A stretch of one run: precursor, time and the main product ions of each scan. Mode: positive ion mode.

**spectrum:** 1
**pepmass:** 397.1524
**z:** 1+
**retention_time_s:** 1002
# m/z|Abundance
136.0626|17
137.0632|33
149.0607|49
161.0983|33
173.8860|29
184.9051|15
188.9327|36
198.9314|35
200.0597|100
201.9093|14
202.9239|26
216.8755|18
216.9943|35
222.9414|34
223.8901|24
235.9666|13
241.9004|42
244.9422|25
252.8934|17
258.9138|31
266.8742|18
267.8189|70
288.8492|17
292.9699|13
296.8107|13
302.8570|21
320.8630|43
322.8424|35

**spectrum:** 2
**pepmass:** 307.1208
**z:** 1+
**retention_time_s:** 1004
# m/z|Abundance
102.0429|5
105.0700|17
115.0561|6
117.0285|4
118.0393|31
130.8853|6
133.0680|19
134.0070|8
134.0645|8
143.0438|5
144.9153|9
146.0375|25
161.0602|42
162.0617|14
171.0481|5
174.0320|18
175.0287|6
188.9072|4
189.0545|31
190.0609|6
199.0425|4
202.0254|38
202.9069|12
203.0355|7
214.0248|7
217.0494|100
218.0549|20
229.0474|5

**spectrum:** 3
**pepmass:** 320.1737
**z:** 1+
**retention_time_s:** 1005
# m/z|Abundance
100.0085|8
100.0468|100
110.0703|14
112.9732|5
115.9952|9
119.0304|26
121.0638|6
122.9455|7
140.9583|31
142.0703|10
142.8986|8
143.0096|5
144.9224|11
154.0066|4
168.8958|15
172.9178|5
175.1145|4
177.0516|13
180.7794|42
198.9285|13
202.9152|10
204.0364|7
207.1134|7
214.8916|16
223.8174|9
260.8522|8
262.8919|13
267.8889|4

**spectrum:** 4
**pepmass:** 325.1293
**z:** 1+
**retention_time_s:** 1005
# m/z|Abundance
105.0770|29
109.9595|92
128.8712|42
132.9676|9
136.9270|20
138.0070|20
139.9198|22
140.9130|49
142.9038|100
150.9178|17
155.9873|15
159.9097|25
163.0342|12
175.8911|16
176.9893|16
178.7791|15
184.9013|29
186.0538|37
194.8779|91
202.9071|93
217.9929|16
220.9270|70
222.9046|41
232.0592|41
237.9898|19
243.1192|15
255.8532|10
283.0658|32

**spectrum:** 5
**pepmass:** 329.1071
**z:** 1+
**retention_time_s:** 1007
# m/z|Abundance
101.0133|20
102.0263|59
112.9026|39
114.9776|84
116.9729|100
118.0889|43
119.0413|52
130.0698|21
130.8717|18
133.0995|54
136.9247|29
140.9188|16
141.9085|51
141.9481|18
142.0761|50
158.8581|28
177.9019|75
180.8662|24
180.9113|34
185.0956|31
191.9440|42
198.8954|11
209.0978|30
213.8578|56
213.9727|14
214.8493|12
242.8825|19
254.0780|32

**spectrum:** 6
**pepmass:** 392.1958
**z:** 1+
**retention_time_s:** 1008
# m/z|Abundance
100.0472|100
100.0936|7
101.0522|16
115.0140|22
120.0783|9
122.8976|9
136.0641|20
136.0879|16
136.9221|7
142.0911|6
149.8417|6
181.9539|8
191.0857|32
193.8928|22
199.9545|13
202.9063|35
206.0520|9
213.9628|19
216.8939|52
233.0956|27
254.1961|6
254.9129|17
258.9399|21
286.2927|7
293.2902|8
298.0304|6
349.3000|6
350.8782|7

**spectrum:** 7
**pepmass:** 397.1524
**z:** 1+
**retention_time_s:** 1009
# m/z|Abundance
129.1384|9
130.9484|66
147.0684|10
159.0743|19
160.9095|48
191.1696|14
201.9527|100
209.9068|11
217.2049|9
224.8797|19
232.8814|42
232.9104|27
235.0982|31
242.9290|33
253.8453|21
254.1628|10
254.1976|15
262.8857|14
278.9146|51
298.8914|29
301.2535|10
320.3259|14
334.7969|19
357.8556|31
363.8378|12
374.1409|22

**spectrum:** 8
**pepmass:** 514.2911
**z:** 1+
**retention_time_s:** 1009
# m/z|Abundance
100.0476|100
100.1005|23
117.0466|18
151.0926|19
156.9665|17
190.1045|26
222.9566|29
229.8166|7
264.9712|19
278.8148|17
285.9830|7
286.9902|8
289.1172|7
306.8387|26
313.7929|36
318.0721|13
319.0998|35
327.1746|21
331.8594|33
333.9490|11
345.8125|24
369.3798|10
373.6864|12
380.6650|7
385.8211|10
390.8211|12
433.0155|8
462.0922|24

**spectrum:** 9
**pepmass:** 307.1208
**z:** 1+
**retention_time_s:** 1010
# m/z|Abundance
100.9300|8
103.0569|6
115.0574|8
118.0421|26
119.0425|6
129.0305|12
131.0510|8
133.0653|35
134.0021|12
134.0363|5
134.0685|13
143.9276|7
145.0659|4
146.0371|37
147.0430|8
153.0698|6
160.0585|6
161.0617|63
162.0587|8
173.0658|6
174.0345|9
175.0359|5
189.0541|48
202.0272|42
202.9110|18
217.0510|100
218.0536|20
229.0518|15

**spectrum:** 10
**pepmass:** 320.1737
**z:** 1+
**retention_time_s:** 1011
# m/z|Abundance
100.0479|47
102.0527|45
122.9520|15
125.0659|9
127.1398|7
128.9661|10
132.9155|14
136.0559|58
148.0345|47
153.0141|48
161.1084|14
164.8286|15
172.9460|12
174.9170|11
184.9142|10
194.9207|83
198.9406|16
200.9586|19
202.9115|100
203.2088|8
206.2324|6
218.0230|7
220.9185|31
232.9135|29
239.1550|8
244.8933|22

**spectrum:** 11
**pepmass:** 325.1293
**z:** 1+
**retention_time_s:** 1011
# m/z|Abundance
109.0766|15
115.9659|7
120.9644|3
128.9532|8
150.0830|9
150.1225|2
152.9613|14
155.8709|10
159.9314|2
164.9515|11
171.9319|2
172.8615|7
178.9517|6
180.9588|7
184.9016|11
185.0868|3
191.2100|2
193.9002|9
194.8991|17
202.9104|100
203.0903|2
204.9346|6
219.8978|13
220.9208|9
253.1445|3
264.8947|4
270.9994|3
302.9563|5

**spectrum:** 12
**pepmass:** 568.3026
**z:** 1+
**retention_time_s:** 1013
# m/z|Abundance
108.0428|19
125.0592|77
159.0183|8
166.0974|9
171.0714|100
173.0976|26
173.1310|8
201.1593|30
215.0092|9
237.0243|7
280.8569|11
298.2713|8
314.9173|7
325.1281|20
348.8235|18
361.3271|8
368.8696|17
389.8905|32
401.0699|8
406.8128|8
411.1365|22
434.0214|8
434.7596|14
434.8025|9
510.2472|12
549.2091|9
550.3576|30
559.5216|8

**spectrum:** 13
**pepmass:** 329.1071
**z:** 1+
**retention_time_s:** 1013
# m/z|Abundance
109.0217|23
116.9895|11
119.0311|40
120.9574|35
121.0717|20
127.0280|61
128.9445|30
129.8678|14
130.8683|32
136.0623|100
140.9238|13
140.9640|9
141.1258|15
156.9513|58
163.9315|15
165.1046|9
167.0052|18
170.9465|12
176.0760|14
182.9259|67
183.9178|7
198.9062|66
201.8608|12
208.8856|33
212.1453|10
218.9286|28
253.0568|62
300.9147|7

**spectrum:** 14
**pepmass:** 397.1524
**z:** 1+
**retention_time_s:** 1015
# m/z|Abundance
118.9269|9
123.0415|32
133.0984|13
134.1001|48
136.0641|62
148.8455|11
152.9124|22
164.1665|9
164.9556|11
170.8625|10
199.8594|55
200.9332|9
202.9085|100
206.9523|52
214.0780|20
215.8684|29
217.0503|47
227.0472|8
244.8749|15
246.9547|46
253.0670|13
260.9160|8
296.1523|9
300.8956|16
302.8711|27
321.8700|21
324.8251|34
382.7483|8

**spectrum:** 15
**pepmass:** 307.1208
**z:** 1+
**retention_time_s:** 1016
# m/z|Abundance
106.9644|6
108.9962|4
115.0496|7
118.0437|18
131.0524|10
133.0648|38
133.9973|4
134.0661|5
140.9671|4
146.0421|38
147.0322|9
160.0528|6
161.0609|49
162.0660|6
173.0597|5
174.0330|14
184.8874|4
189.0589|30
190.0603|5
191.0701|4
202.0286|55
202.9124|5
203.0318|8
217.0500|100
218.0602|9
229.0455|5
233.9460|6
253.9807|5

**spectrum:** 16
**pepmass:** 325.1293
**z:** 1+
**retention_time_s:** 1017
# m/z|Abundance
108.0509|10
112.0343|8
112.9761|11
122.0979|27
136.0370|9
138.9648|9
139.9133|20
158.9050|18
158.9516|25
159.0580|10
178.9006|17
179.0129|15
181.0443|20
183.0762|7
185.0547|39
198.9253|6
200.9013|6
202.9091|100
203.0425|8
203.8207|7
203.9142|10
216.9264|30
220.8731|18
220.9188|53
221.0920|16
221.1336|12
262.8877|9
309.6669|6

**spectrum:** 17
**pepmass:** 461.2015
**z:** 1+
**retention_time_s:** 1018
# m/z|Abundance
164.0823|2
166.0968|4
198.0478|2
226.0810|3
227.0847|3
238.0993|2
254.0834|5
255.1241|10
256.1186|2
267.1124|2
269.1380|2
279.1125|4
282.1121|7
283.1219|100
284.1253|26
285.1361|5
296.1233|3
297.1205|2
299.1196|12
311.1559|12
312.1563|8
313.1585|7
314.1721|3
318.0573|2
331.0895|2
333.0818|2
349.0993|3
377.1270|4

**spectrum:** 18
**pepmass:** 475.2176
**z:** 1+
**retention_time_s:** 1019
# m/z|Abundance
100.1010|81
101.1059|8
116.9650|12
123.0746|10
145.0828|10
162.9022|12
166.0932|13
167.0797|14
173.0745|11
210.9433|25
249.0281|15
254.0860|27
255.1349|9
256.1332|10
267.0901|11
282.9131|13
283.1202|100
284.1390|17
285.1321|10
286.8395|10
299.1061|33
311.1513|43
312.1600|19
313.1707|9
335.0718|9
373.0626|14
388.9361|12
475.2170|10

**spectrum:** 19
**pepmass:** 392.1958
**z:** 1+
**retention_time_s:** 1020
# m/z|Abundance
100.0497|100
101.0477|17
106.9132|15
116.0713|10
139.0072|74
156.0969|25
156.9732|21
161.0675|12
174.0953|12
177.0443|43
185.0237|14
198.9595|27
201.9559|29
212.9273|29
218.8515|61
224.1475|30
227.9009|17
231.8607|26
240.8666|10
244.8904|32
245.8944|31
257.7154|10
271.8191|14
273.8340|12
280.9026|40
310.1385|18
330.0781|14
384.9654|30

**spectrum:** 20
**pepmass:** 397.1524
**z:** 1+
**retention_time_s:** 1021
# m/z|Abundance
112.0547|15
139.0786|87
143.0698|34
166.9702|72
180.8676|33
196.0733|13
196.1076|10
200.9404|10
202.1210|11
204.8206|14
212.8906|16
216.9229|19
220.9126|100
222.2511|10
225.1029|9
238.9181|32
257.9098|30
260.8928|11
276.9763|16
280.8921|22
281.0555|19
281.3047|16
287.9417|39
318.8638|35
322.8518|22
342.8319|39
363.9147|11
365.6619|10

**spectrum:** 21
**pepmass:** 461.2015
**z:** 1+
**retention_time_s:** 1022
# m/z|Abundance
136.0580|2
166.0985|4
211.0667|2
213.0805|2
225.0944|2
227.0955|3
240.1064|2
253.0803|2
254.0848|14
255.1242|13
256.1104|4
269.1383|2
278.1193|3
279.1269|2
282.1126|6
283.1226|100
284.1254|23
285.1353|8
296.1267|5
299.1145|16
301.1296|2
311.1542|17
312.1585|11
313.1624|5
331.0891|2
377.1298|6
378.1318|3
461.1980|3

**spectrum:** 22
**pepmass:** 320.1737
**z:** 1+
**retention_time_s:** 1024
# m/z|Abundance
100.0461|100
100.1175|6
101.9301|4
106.0101|12
111.0047|10
115.0271|8
119.0150|10
133.0373|9
139.0413|7
139.8826|4
142.1588|5
158.0928|14
163.8333|11
172.0743|8
193.9383|13
199.0874|4
202.9137|28
216.8541|3
218.0275|30
223.1866|3
236.0664|16
242.2499|4
242.8849|16
244.0441|5
247.0703|9
278.8547|14
278.8961|4

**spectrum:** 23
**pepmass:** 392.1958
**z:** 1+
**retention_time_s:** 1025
# m/z|Abundance
100.0467|100
108.0534|7
112.0523|6
125.0822|13
136.0643|15
145.0966|22
154.1214|10
173.0921|16
183.1450|7
187.7742|11
198.8824|45
198.9795|5
199.0932|7
215.8665|16
218.9264|12
228.9483|8
232.8787|5
236.0926|9
242.8775|16
244.8976|23
250.8971|6
255.1810|7
260.9109|14
262.1169|16
269.8117|10
282.8354|19
289.9855|11
309.2253|9

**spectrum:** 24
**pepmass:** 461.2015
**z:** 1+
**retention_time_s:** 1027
# m/z|Abundance
164.0849|2
166.1023|2
213.0742|2
219.1246|2
226.0873|3
238.1028|2
253.0855|3
254.0876|13
255.1252|13
256.1219|4
269.1294|2
278.1169|4
281.1035|2
282.1151|4
283.1215|100
283.3260|2
284.1263|28
285.1338|7
297.1358|2
299.1150|15
300.1232|4
301.1272|2
311.1530|15
312.1584|16
313.1650|6
314.1746|2
331.0842|3
377.1262|4

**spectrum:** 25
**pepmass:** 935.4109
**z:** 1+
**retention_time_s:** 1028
# m/z|Abundance
100.0997|2
311.1492|5
312.1432|2
461.1997|76
461.3457|2
461.4558|1
461.5642|1
462.2025|23
463.2095|7
464.1917|2
475.2171|100
475.4856|2
475.7239|1
476.2206|41
476.4711|1
476.5269|1
477.0555|1
477.2200|10
478.2353|2
641.2322|7
641.5309|1

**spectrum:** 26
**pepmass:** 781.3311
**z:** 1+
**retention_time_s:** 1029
# m/z|Abundance
100.1001|7
101.1054|4
183.1458|2
217.0523|32
217.8856|2
218.0573|3
219.0567|2
271.1025|1
289.1103|53
290.1184|16
291.1571|2
307.1213|40
308.1129|10
308.2081|2
308.2582|2
309.1222|2
313.1602|3
462.2232|2
473.2078|1
475.2164|100
475.5548|1
475.7715|2
476.2169|30
477.2184|13
478.2000|2
507.2529|1
701.0955|2
763.0718|3

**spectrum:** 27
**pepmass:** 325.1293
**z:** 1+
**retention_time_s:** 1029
# m/z|Abundance
105.0245|5
111.8979|14
120.8807|18
121.0670|9
124.0753|7
128.8710|22
128.9076|4
131.9626|9
132.0518|10
134.8889|25
135.0408|10
159.9911|4
160.9617|13
171.8722|13
174.8743|4
175.8944|14
179.2154|3
180.9338|10
189.9176|27
196.9582|5
202.9101|100
204.1022|4
205.0759|9
209.7590|3
210.8499|5
220.9229|11
232.9048|7
282.3478|4

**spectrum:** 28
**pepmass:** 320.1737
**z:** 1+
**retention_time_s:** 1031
# m/z|Abundance
100.0473|100
100.1387|3
112.9767|20
120.9611|3
122.9517|4
128.9211|10
132.0492|11
133.0143|13
139.8899|3
142.8978|20
152.8953|21
160.9074|7
172.9550|17
184.8928|7
186.9176|6
187.9352|4
202.9088|38
206.9499|3
217.0380|3
220.9236|9
222.9306|8
255.1161|12
255.1635|4
274.9208|7
277.9359|3
288.9628|6
290.0247|6
308.1126|10

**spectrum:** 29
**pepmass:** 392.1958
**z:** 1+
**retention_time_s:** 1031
# m/z|Abundance
100.0482|100
109.1009|23
130.0215|73
130.8476|5
136.0604|34
144.8971|10
164.8656|23
173.0037|14
176.7896|8
177.0297|5
177.0937|5
192.0897|36
198.8766|9
202.9032|21
216.9164|19
218.9475|20
220.8921|7
221.8161|16
224.9705|5
227.9160|23
239.0616|15
258.7801|5
262.8921|19
265.0548|21
268.9120|10
300.8495|32
347.1743|6
374.6706|5

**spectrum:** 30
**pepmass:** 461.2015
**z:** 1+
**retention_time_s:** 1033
# m/z|Abundance
166.0990|4
225.0789|3
227.1045|4
228.0931|2
238.0970|2
239.0862|2
253.1054|2
254.0813|15
255.1258|19
256.1111|7
267.0905|3
269.1368|4
278.1237|4
279.1207|2
282.1101|7
283.1221|100
284.1251|21
285.1351|5
286.1360|4
296.1286|2
299.1151|12
300.1168|3
311.1520|17
312.1570|13
313.1669|5
327.1465|2
349.0940|3
377.1301|5

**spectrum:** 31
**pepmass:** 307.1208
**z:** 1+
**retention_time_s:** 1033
# m/z|Abundance
104.0565|9
105.0694|8
106.0071|10
118.0429|29
122.9538|6
128.9471|7
129.0342|9
133.0656|31
134.0024|16
146.0356|33
147.0383|11
159.0208|7
160.0511|21
161.0596|79
162.0617|14
171.0468|9
174.0298|37
187.0309|9
189.0568|42
199.0496|6
202.0296|33
202.9093|9
203.0292|14
214.0535|5
217.0510|100
218.0525|18
224.8897|7
228.0788|6

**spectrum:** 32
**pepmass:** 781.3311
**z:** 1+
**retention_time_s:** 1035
# m/z|Abundance
100.1007|22
101.1041|3
129.1046|1
173.0576|2
174.0873|3
217.0502|50
218.0627|7
269.0843|2
271.0864|2
286.1329|1
289.1104|52
290.1124|17
291.1407|1
307.1208|40
307.3774|1
308.1310|8
311.1546|2
320.0475|1
475.2158|100
475.5506|1
476.0158|1
476.2209|36
477.0482|2
477.2135|10
477.5735|2
478.2139|1
632.7476|3
683.0230|1

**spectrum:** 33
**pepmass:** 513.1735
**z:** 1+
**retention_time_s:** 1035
# m/z|Abundance
100.0479|100
134.0237|10
213.9862|26
215.9367|35
218.9809|58
244.9482|47
247.8243|9
250.8412|10
252.7272|15
262.9154|11
269.1916|12
270.9998|11
310.9570|16
324.1697|30
327.8400|21
341.0190|12
365.9559|27
367.6923|9
368.7906|36
376.8504|38
395.8012|14
399.9858|14
404.0286|17
434.8758|10
436.8669|15
465.0109|23
472.3488|12
500.8258|19

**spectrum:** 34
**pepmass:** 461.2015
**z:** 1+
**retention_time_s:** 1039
# m/z|Abundance
147.0647|3
166.0980|4
167.1004|5
182.0491|4
182.2048|3
198.9575|5
211.0673|4
226.0829|4
235.1143|4
240.1079|3
241.0769|6
244.9910|5
254.0783|16
255.1252|16
256.0952|8
259.0767|5
281.1432|4
282.1178|3
283.1225|100
284.1253|21
285.1268|4
297.1241|3
299.1288|13
311.1525|17
312.1585|12
313.1568|4
377.1323|6
461.2071|5

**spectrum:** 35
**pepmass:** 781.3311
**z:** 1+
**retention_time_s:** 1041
# m/z|Abundance
100.1019|4
101.1027|4
163.0565|5
193.0351|3
217.0490|40
218.0503|11
243.1142|6
284.1187|2
289.1101|58
289.9009|2
290.1158|7
300.1313|4
307.1204|49
308.1233|9
309.1216|3
403.2282|3
475.2183|100
475.4790|1
475.6845|1
476.2198|30
476.3767|2
476.5187|2
477.2163|12
477.5333|1
478.2120|2
493.3652|2
519.1222|5
572.0738|3

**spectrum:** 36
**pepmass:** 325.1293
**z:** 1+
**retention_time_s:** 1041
# m/z|Abundance
100.9680|31
100.9950|8
105.9231|9
122.9872|11
125.8821|45
130.0745|25
130.9453|9
134.9148|22
140.9150|7
150.9516|12
156.0522|12
164.0973|13
170.8923|8
171.9362|13
198.8956|24
200.9106|13
202.9084|100
204.9116|8
204.9584|7
220.9195|40
242.8908|18
246.8691|8
262.8779|10
278.0724|9
293.1925|7
294.1548|10
299.1182|28
308.0183|20

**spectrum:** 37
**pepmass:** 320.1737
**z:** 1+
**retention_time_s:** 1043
# m/z|Abundance
100.0489|100
101.0478|23
113.0593|18
125.0602|75
128.9465|12
131.9297|53
139.0318|24
141.0012|21
141.9147|23
142.9387|9
146.0318|10
146.0918|19
165.0215|17
175.8322|10
176.9043|20
180.9224|19
188.0697|33
189.0570|23
191.8027|30
196.9720|21
198.9343|13
205.0522|17
216.0324|23
216.9233|29
217.0497|20
220.8065|16
234.9305|46
242.8854|18

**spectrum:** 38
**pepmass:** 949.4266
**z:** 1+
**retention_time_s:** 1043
# m/z|Abundance
100.1017|6
256.1324|1
339.2615|1
475.2171|100
475.4807|1
475.6728|1
475.7594|2
475.9491|1
476.2174|41
476.4747|1
477.2162|10
478.2068|1
869.5238|1

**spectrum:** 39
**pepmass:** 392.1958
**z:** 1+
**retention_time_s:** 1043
# m/z|Abundance
100.0494|100
100.1212|7
108.9685|8
119.0396|16
142.9614|37
146.0625|17
150.0445|9
152.9954|13
189.9249|23
198.9409|34
199.1136|7
202.9243|22
214.0779|40
214.8351|10
218.9333|20
232.8680|13
233.0339|17
236.9660|18
238.9116|7
242.8851|31
243.9428|15
250.0949|12
262.8872|18
276.8930|34
287.0424|13
313.1388|7
338.9066|15
346.0905|10

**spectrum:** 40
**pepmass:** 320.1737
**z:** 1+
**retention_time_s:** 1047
# m/z|Abundance
100.0484|61
102.9406|25
114.8758|38
116.9810|28
123.0441|20
127.0650|16
128.9413|19
128.9685|11
136.0542|42
140.9616|51
149.0327|100
151.9093|47
156.8929|35
170.9290|21
175.9934|31
184.8940|53
186.9258|34
188.9097|22
188.9471|11
196.9691|15
197.0130|19
202.9205|41
203.2100|14
214.9180|15
217.0487|48
230.0501|27
238.8941|17
241.0158|46

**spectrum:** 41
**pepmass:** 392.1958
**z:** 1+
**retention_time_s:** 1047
# m/z|Abundance
100.0498|100
109.0236|8
111.9064|6
117.0700|15
122.0633|11
138.9115|13
144.9456|8
152.9047|35
158.8868|18
161.9885|10
172.9373|16
176.0697|13
176.9482|22
202.9149|9
204.8827|26
211.1091|14
214.8534|49
216.1268|8
216.9577|29
235.9831|9
246.0701|9
246.8961|7
254.8466|17
256.8384|23
274.8452|22
276.8442|12
281.9845|8
306.8639|13

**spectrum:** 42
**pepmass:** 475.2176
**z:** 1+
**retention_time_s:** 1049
# m/z|Abundance
100.1001|98
101.1065|6
165.0673|7
191.0962|5
193.1098|11
207.0809|9
210.0964|6
225.0758|5
226.0859|7
228.1021|8
240.1022|5
254.0869|5
255.1243|28
278.1244|6
282.1045|9
283.1218|100
284.1260|22
285.1378|5
298.1054|5
299.1161|11
300.9726|5
308.9859|6
311.1512|20
312.1552|19
313.1565|10
314.1680|10
331.0857|5
424.8222|4

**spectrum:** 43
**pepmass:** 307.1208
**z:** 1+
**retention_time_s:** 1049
# m/z|Abundance
101.0409|10
105.0365|10
105.0680|6
112.9640|4
118.0415|22
120.8824|4
127.0520|4
133.0644|23
133.9984|16
134.0678|9
144.0166|6
145.0612|5
146.0387|34
147.0400|7
160.0553|14
161.0596|41
161.8929|4
162.0652|9
162.8290|6
173.0609|6
174.0305|12
175.0318|4
189.0558|43
189.1389|4
202.0275|57
203.0284|7
217.0509|100
218.0549|27

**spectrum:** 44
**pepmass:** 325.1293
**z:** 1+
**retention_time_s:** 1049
# m/z|Abundance
103.0564|14
111.9019|23
112.0276|17
116.0172|9
127.8716|53
128.9395|14
136.9262|80
136.9805|13
138.9743|39
139.8639|9
140.9128|15
140.9503|19
143.0928|13
144.9369|27
146.9916|21
160.9606|18
162.9217|14
166.0740|49
168.9065|21
178.9566|29
179.0870|35
180.9269|61
181.0571|14
195.0952|25
200.9342|16
202.9101|100
204.0067|18
214.8620|24

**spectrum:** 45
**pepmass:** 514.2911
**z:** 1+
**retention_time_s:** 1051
# m/z|Abundance
100.0476|62
108.0436|67
117.0539|65
123.0447|33
137.9814|15
147.0387|74
162.0796|22
199.1326|70
209.0896|17
248.1029|12
258.9670|18
264.0591|18
267.1446|21
287.8366|14
302.1431|58
303.1751|35
304.9120|17
318.1562|12
325.1670|13
342.7731|37
352.9013|25
353.0814|30
355.3710|13
394.8334|30
413.7409|100
455.1331|12
473.4933|17
486.9793|13

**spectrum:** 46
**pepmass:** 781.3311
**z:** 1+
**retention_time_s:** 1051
# m/z|Abundance
100.1002|26
217.0484|100
254.0728|7
259.1894|7
289.1154|35
290.1190|9
307.1197|85
310.7261|7
417.1054|9
418.4516|8
426.0612|16
429.1772|27
430.3969|6
431.1580|8
475.2066|70
475.2867|11
475.3811|8
476.2123|35
476.8711|18
479.0974|8
527.9442|25
532.2421|8
559.7304|10
561.1484|7
571.7252|38
649.4476|7
658.8066|58
659.0531|12

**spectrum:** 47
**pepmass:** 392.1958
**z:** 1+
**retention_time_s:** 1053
# m/z|Abundance
100.0463|100
101.0491|35
108.0410|12
111.0272|11
119.0866|38
125.0739|14
125.0981|8
147.0514|9
192.9496|10
193.0842|8
196.0394|13
209.0416|29
217.0456|18
220.9270|19
229.9310|6
232.8717|25
233.1405|6
235.0161|17
240.8333|28
242.8949|26
251.8351|7
255.8525|5
258.8639|8
261.8892|9
261.9332|5
268.9012|11
293.8127|6
306.0395|10

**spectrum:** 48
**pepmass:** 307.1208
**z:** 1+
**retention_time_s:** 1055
# m/z|Abundance
105.0710|9
107.0431|5
115.0516|4
116.0132|4
118.0434|25
121.0302|11
122.9472|6
131.0486|4
133.0664|26
134.0024|4
134.0702|5
140.9631|8
144.0533|4
146.0335|22
146.9268|6
161.0587|38
162.0638|14
162.9221|5
171.0442|7
174.0289|19
189.0586|30
202.0284|45
202.9071|14
203.0326|10
217.0497|100
218.0508|4
229.0509|10
241.0501|8

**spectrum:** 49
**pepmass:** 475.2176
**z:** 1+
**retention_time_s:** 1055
# m/z|Abundance
100.0999|100
107.0851|16
131.1607|24
169.9297|4
184.0725|10
185.0051|10
199.0290|6
227.0982|4
242.8767|12
254.0495|8
255.0855|23
267.1136|17
273.1431|15
282.8722|16
283.1184|78
284.1242|28
284.2057|4
286.8520|5
294.1564|4
299.0756|8
299.1202|16
300.1143|7
311.1521|8
312.1492|4
312.8815|4
313.1572|15
321.3145|14
324.8531|16

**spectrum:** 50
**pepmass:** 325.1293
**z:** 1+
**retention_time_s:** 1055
# m/z|Abundance
104.9600|50
104.9897|26
118.9296|24
120.9504|13
123.0369|20
123.0784|6
125.9380|42
126.8754|63
128.9524|25
141.9116|19
145.0702|7
150.9637|6
156.8665|6
162.9328|24
172.9392|51
173.1339|60
181.8688|51
182.8961|14
182.9540|7
188.9315|8
202.9137|100
220.9066|20
225.0541|7
240.8914|30
244.8654|32
262.8863|18
280.9006|40
284.2817|7

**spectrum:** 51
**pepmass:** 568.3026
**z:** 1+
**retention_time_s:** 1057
# m/z|Abundance
100.0502|100
109.0782|12
118.9272|6
121.0777|12
122.0753|38
125.0545|35
135.0715|17
136.0849|30
171.0646|18
208.9691|52
211.1711|15
213.0864|37
229.1399|10
245.0618|6
298.0721|10
307.8891|14
314.9283|19
327.3032|7
339.1559|15
367.2965|7
376.7923|13
383.7232|7
392.9088|6
430.4954|8
488.8939|8
498.1028|7
508.3268|6
557.0769|8

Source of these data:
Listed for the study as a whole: Human, Rat, Mouse, Monkey
Instrument: 6530 QTOF/MS
Material: liver microsomes
Time: 4 h
Project: sildenafil citrate in vitro metabolism data at human, rat, mouse, monkey, dog microsome
Keywords: sildenafil, liver microsome, metabolite, metabolism
